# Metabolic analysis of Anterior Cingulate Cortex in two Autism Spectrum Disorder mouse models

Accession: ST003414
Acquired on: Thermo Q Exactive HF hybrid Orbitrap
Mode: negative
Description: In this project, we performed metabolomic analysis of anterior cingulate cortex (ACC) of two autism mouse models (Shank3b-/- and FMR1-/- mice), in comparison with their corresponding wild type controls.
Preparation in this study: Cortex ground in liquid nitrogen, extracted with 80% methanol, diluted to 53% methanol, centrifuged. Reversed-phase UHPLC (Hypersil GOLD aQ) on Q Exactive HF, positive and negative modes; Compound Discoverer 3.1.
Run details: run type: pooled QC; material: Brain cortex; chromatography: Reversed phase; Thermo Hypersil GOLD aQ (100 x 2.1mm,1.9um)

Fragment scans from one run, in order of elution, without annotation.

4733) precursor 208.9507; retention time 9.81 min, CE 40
m/z 208.9507 intensidad 226, m/z 178.9115 intensidad 1000, m/z 149.9377 intensidad 114, m/z 107.9266 intensidad 119, m/z 87.8837 intensidad 87, m/z 68.9391 intensidad 98, m/z 59.0140 intensidad 241

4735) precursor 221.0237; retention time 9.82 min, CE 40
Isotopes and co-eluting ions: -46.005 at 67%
m/z 221.0239 intensidad 1000, m/z 210.8066 intensidad 38, m/z 199.9934 intensidad 38, m/z 101.1282 intensidad 47, m/z 89.0025 intensidad 121, m/z 69.8855 intensidad 45, m/z 66.0166 intensidad 41, m/z 59.0140 intensidad 92, m/z 51.9596 intensidad 39

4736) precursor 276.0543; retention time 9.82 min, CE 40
m/z 276.0538 intensidad 686, m/z 232.0466 intensidad 270, m/z 145.0294 intensidad 481, m/z 144.0331 intensidad 396, m/z 138.0117 intensidad 249, m/z 131.0143 intensidad 1000, m/z 130.0179 intensidad 788, m/z 81.0885 intensidad 278, m/z 67.9296 intensidad 222

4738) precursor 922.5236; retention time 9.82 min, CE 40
m/z 571.6863 intensidad 445, m/z 296.1623 intensidad 416, m/z 128.0360 intensidad 1000, m/z 99.8802 intensidad 409, m/z 80.9618 intensidad 457

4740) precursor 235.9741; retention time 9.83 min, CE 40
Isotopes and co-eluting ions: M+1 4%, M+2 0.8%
m/z 235.9743 intensidad 50, m/z 191.9845 intensidad 81, m/z 59.0140 intensidad 1000

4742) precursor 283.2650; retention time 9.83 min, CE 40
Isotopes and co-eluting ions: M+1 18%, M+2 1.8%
m/z 283.2650 intensidad 1000, m/z 70.8154 intensidad 11

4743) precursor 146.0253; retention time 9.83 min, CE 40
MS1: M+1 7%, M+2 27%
m/z 146.0251 intensidad 1000, m/z 105.5728 intensidad 82, m/z 60.4480 intensidad 63, m/z 60.3196 intensidad 64

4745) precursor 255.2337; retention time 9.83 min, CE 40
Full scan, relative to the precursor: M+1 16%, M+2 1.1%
m/z 255.3001 intensidad 11, m/z 255.2338 intensidad 1000

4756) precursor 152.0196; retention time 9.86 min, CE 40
m/z 152.0194 intensidad 173, m/z 133.0097 intensidad 309, m/z 132.0132 intensidad 1000, m/z 71.9091 intensidad 61

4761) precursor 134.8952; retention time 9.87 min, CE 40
m/z 134.8951 intensidad 1000, m/z 117.9198 intensidad 7, m/z 99.9261 intensidad 52, m/z 87.9644 intensidad 6

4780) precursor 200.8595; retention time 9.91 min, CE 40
m/z 200.8597 intensidad 662, m/z 100.9261 intensidad 34, m/z 99.9261 intensidad 1000, m/z 59.0141 intensidad 66

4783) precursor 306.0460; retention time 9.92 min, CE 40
m/z 288.0352 intensidad 1000, m/z 232.9960 intensidad 386, m/z 175.0223 intensidad 673, m/z 174.0250 intensidad 929, m/z 116.9886 intensidad 335, m/z 72.9996 intensidad 378, m/z 62.9271 intensidad 351

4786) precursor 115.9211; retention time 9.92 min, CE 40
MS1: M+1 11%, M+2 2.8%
m/z 115.9210 intensidad 1000, m/z 99.9261 intensidad 399

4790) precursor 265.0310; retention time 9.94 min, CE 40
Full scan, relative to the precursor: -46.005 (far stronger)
m/z 265.0317 intensidad 340, m/z 241.1252 intensidad 152, m/z 221.0250 intensidad 249, m/z 220.9026 intensidad 210, m/z 219.0646 intensidad 165, m/z 142.9254 intensidad 629, m/z 140.1719 intensidad 146, m/z 133.0093 intensidad 1000, m/z 124.1123 intensidad 178, m/z 53.9549 intensidad 133

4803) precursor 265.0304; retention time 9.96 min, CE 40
m/z 265.0274 intensidad 251, m/z 221.0238 intensidad 179, m/z 142.9251 intensidad 603, m/z 133.0095 intensidad 1000, m/z 131.0145 intensidad 218, m/z 129.9106 intensidad 150

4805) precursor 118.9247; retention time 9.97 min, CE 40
m/z 118.9247 intensidad 1000, m/z 101.9244 intensidad 46, m/z 99.9268 intensidad 13, m/z 66.9027 intensidad 6

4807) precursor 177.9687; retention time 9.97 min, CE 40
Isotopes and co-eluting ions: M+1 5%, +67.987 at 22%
m/z 90.9238 intensidad 32, m/z 59.0140 intensidad 1000

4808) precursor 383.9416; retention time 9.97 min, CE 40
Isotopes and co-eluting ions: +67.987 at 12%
m/z 270.6974 intensidad 238, m/z 235.9753 intensidad 554, m/z 207.9809 intensidad 285, m/z 193.1319 intensidad 265, m/z 127.0424 intensidad 228, m/z 71.9973 intensidad 223, m/z 59.0140 intensidad 1000

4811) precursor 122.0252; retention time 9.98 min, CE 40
m/z 122.0252 intensidad 1000, m/z 94.0301 intensidad 954, m/z 66.0351 intensidad 348

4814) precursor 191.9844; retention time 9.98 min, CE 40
m/z 169.5493 intensidad 31, m/z 107.9263 intensidad 34, m/z 71.3390 intensidad 31, m/z 59.0140 intensidad 1000

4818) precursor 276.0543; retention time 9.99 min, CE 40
m/z 276.0562 intensidad 520, m/z 145.0296 intensidad 771, m/z 144.0332 intensidad 404, m/z 142.9251 intensidad 294, m/z 131.0138 intensidad 963, m/z 130.0178 intensidad 1000

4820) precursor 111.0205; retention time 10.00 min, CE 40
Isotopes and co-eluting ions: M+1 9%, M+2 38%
m/z 111.0207 intensidad 1000, m/z 87.2995 intensidad 377, m/z 73.6397 intensidad 341, m/z 60.2097 intensidad 362

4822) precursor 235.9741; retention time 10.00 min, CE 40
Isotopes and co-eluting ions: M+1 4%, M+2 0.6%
m/z 235.9740 intensidad 51, m/z 208.9509 intensidad 31, m/z 191.9846 intensidad 81, m/z 59.0140 intensidad 1000

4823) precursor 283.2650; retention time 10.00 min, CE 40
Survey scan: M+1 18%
m/z 283.2651 intensidad 1000, m/z 70.8153 intensidad 11

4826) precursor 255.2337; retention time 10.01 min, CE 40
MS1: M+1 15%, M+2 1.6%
m/z 255.3077 intensidad 9, m/z 255.3014 intensidad 9, m/z 255.2336 intensidad 1000, m/z 255.1728 intensidad 6

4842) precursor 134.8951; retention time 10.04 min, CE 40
m/z 134.8951 intensidad 1000, m/z 117.9190 intensidad 5, m/z 99.9261 intensidad 53, m/z 66.9412 intensidad 5

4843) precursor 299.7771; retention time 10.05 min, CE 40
m/z 299.7766 intensidad 462, m/z 277.0514 intensidad 198, m/z 199.8522 intensidad 1000

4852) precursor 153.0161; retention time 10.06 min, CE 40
m/z 153.0164 intensidad 156, m/z 133.0098 intensidad 1000, m/z 120.8974 intensidad 62, m/z 119.0397 intensidad 66, m/z 100.9290 intensidad 52, m/z 62.9437 intensidad 51

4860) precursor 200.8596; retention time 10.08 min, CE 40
m/z 200.8598 intensidad 685, m/z 100.9261 intensidad 40, m/z 99.9261 intensidad 1000, m/z 59.0140 intensidad 66

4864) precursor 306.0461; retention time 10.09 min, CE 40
m/z 306.0445 intensidad 323, m/z 302.2864 intensidad 379, m/z 288.0365 intensidad 916, m/z 244.7685 intensidad 223, m/z 244.2667 intensidad 260, m/z 224.2030 intensidad 233, m/z 175.0213 intensidad 792, m/z 174.0246 intensidad 1000, m/z 149.1136 intensidad 268, m/z 130.0176 intensidad 334, m/z 61.0533 intensidad 264
